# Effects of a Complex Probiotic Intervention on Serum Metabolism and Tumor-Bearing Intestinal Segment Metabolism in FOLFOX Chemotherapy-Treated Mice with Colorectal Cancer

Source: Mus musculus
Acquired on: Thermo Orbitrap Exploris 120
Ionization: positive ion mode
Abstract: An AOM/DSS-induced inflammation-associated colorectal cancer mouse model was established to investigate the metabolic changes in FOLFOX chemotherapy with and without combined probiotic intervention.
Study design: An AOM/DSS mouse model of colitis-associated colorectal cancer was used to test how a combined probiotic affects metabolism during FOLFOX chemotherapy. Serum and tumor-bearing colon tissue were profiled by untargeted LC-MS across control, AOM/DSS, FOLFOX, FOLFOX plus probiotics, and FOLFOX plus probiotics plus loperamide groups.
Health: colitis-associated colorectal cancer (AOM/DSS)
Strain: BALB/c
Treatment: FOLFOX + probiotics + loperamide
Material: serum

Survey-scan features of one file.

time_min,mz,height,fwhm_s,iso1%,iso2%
0.94,872.560,8.7e4,5,-,-
0.94,309.123,8.6e4,13,-,-
0.95,321.060,7.8e5,7,-,-
0.95,191.082,3.4e5,31,-,-
0.95,132.102,3.1e5,26,-,-
0.95,90.055,2.7e5,30,-,-
0.95,180.102,1.1e5,7,-,-
0.95,316.285,9.9e4,4,-,-
0.95,907.529,8.0e4,12,-,-
0.95,241.086,7.9e4,12,-,-
0.96,87.055,2.4e5,32,-,-
0.96,379.223,1.8e5,18,-,-
0.96,153.058,1.2e5,5,-,-
0.96,893.561,7.9e4,8,-,-
0.97,151.061,7.7e5,7,-,-
0.97,218.211,6.6e5,6,13,-
0.97,283.104,5.9e5,7,-,-
0.97,194.139,5.8e5,4,-,-
0.97,409.183,1.8e5,7,-,-
0.97,310.223,1.3e5,4,-,-
0.97,244.118,7.7e4,11,-,-
0.97,144.066,7.1e4,8,-,-
0.97,98.060,7.0e4,5,-,-
0.99,138.055,4.7e5,6,-,-
0.99,186.076,4.4e5,6,-,-
0.99,425.157,2.5e5,6,-,-
0.99,238.165,2.2e5,3,-,-
0.99,226.069,1.0e5,4,-,-
0.99,189.127,8.4e4,3,-,-
0.99,601.278,8.0e4,10,-,-
1.00,757.592,1.6e5,17,-,-
1.00,453.343,1.5e5,11,-,-
1.00,362.196,1.0e5,13,-,-
1.00,783.607,9.7e4,8,-,-
1.00,404.228,9.6e4,5,-,-
1.00,117.066,8.7e4,4,-,-
1.01,114.091,4.4e5,30,-,-
1.01,776.558,2.6e5,13,-,-
1.01,282.191,2.2e5,4,-,-
1.01,248.128,8.2e4,9,-,-
1.01,290.269,8.0e4,8,-,-
1.02,512.467,3.1e5,13,38,-
1.02,375.130,2.4e5,7,-,-
1.02,123.941,8.5e4,5,-,-
1.03,222.020,1.4e6,7,-,-
1.03,176.071,1.3e6,5,10,-
1.03,104.107,4.3e5,7,-,-
1.03,158.012,2.5e5,22,-,-
1.03,257.090,1.8e5,7,-,-
1.03,418.164,1.6e5,3,-,-
1.03,273.064,1.4e5,7,-,-
1.03,224.017,1.2e5,5,-,-
1.03,237.134,1.0e5,5,-,-
1.03,401.149,7.7e4,4,-,-
1.03,304.300,7.6e4,8,-,-
1.04,206.046,1.1e6,6,-,-
1.04,199.001,3.8e5,29,-,-
1.04,386.200,1.3e5,10,-,-
1.05,181.028,3.4e5,25,-,-
1.05,277.068,2.4e5,7,-,-
1.05,233.092,2.1e5,26,-,-
1.05,139.915,1.2e5,19,-,-
1.05,107.967,1.0e5,7,-,-
1.05,293.042,1.0e5,5,-,-
1.05,576.282,8.9e4,4,-,-
1.05,605.343,7.9e4,5,-,-
1.06,140.002,6.9e5,22,-,-
1.06,160.060,2.8e5,31,-,-
1.06,199.999,2.5e5,11,-,-
1.06,200.997,1.6e5,13,-,-
1.06,158.973,1.6e5,11,-,-
1.06,311.074,1.4e5,5,-,-
1.06,98.975,1.4e5,16,-,-
1.06,157.975,8.7e4,11,-,-
1.06,687.202,7.2e4,7,-,-
1.08,174.185,3.2e6,5,11,-
1.08,136.062,2.7e5,8,-,-
1.08,165.051,1.9e5,20,-,-
1.08,227.075,1.2e5,3,-,-
1.08,556.441,1.0e5,30,-,-
1.08,127.039,9.5e4,4,-,-
1.08,142.035,7.8e4,9,-,-
1.08,118.068,7.5e4,11,-,-
1.08,905.594,7.2e4,11,-,-
1.08,280.162,6.8e4,7,-,-
1.09,249.028,1.6e5,5,-,-
1.09,89.071,1.3e5,20,-,-
1.09,213.149,9.3e4,3,-,-
1.10,829.619,2.6e5,10,64,-
1.10,244.227,2.1e5,6,-,-
1.10,845.593,1.6e5,10,-,-
1.10,510.452,1.4e5,12,-,-
1.10,852.642,7.3e4,3,-,-
1.11,416.301,1.9e6,3,24,-
1.11,409.199,1.2e6,5,-,-
1.11,324.059,7.4e5,3,-,-
1.11,162.066,3.1e5,19,-,-
1.11,510.356,2.7e5,10,31,-
1.11,543.383,2.7e5,3,-,-
1.11,229.122,2.0e5,2,-,-
